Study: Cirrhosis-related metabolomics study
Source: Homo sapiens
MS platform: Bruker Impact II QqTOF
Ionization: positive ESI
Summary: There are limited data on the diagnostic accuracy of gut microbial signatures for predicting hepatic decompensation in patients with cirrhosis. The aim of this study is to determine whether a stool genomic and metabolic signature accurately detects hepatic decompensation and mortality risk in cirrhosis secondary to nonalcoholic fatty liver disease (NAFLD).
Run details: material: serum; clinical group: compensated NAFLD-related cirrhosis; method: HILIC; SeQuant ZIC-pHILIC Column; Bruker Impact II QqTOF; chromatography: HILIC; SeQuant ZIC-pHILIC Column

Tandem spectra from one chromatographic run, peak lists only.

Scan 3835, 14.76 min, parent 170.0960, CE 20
peak_list = {96.0714: 100.0}

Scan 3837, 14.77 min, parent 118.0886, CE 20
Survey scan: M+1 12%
peak_list = {118.0906: 100.0}

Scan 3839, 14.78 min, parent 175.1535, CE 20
peak_list = {84.0842: 100.0, 130.0908: 31.4}

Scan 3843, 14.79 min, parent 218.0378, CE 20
peak_list = {98.9788: 100.0, 116.9906: 40.7}

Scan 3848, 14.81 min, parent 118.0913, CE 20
peak_list = {118.0902: 100.0}

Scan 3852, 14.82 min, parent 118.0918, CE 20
peak_list = {118.0901: 100.0}

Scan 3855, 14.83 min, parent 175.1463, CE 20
peak_list = {84.0836: 100.0, 130.0912: 61.7}

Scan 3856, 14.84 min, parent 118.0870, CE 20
peak_list = {118.0903: 100.0}

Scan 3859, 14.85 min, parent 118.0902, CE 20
peak_list = {118.0909: 100.0}

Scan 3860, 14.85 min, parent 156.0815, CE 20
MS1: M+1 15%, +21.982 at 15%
peak_list = {82.0563: 8.0, 83.0634: 20.2, 93.0486: 9.1, 98.9781: 12.3, 110.0753: 100.0, 156.0806: 11.8}

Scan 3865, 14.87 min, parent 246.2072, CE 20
peak_list = {88.0790: 100.0}

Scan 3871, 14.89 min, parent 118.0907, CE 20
peak_list = {118.0909: 100.0}
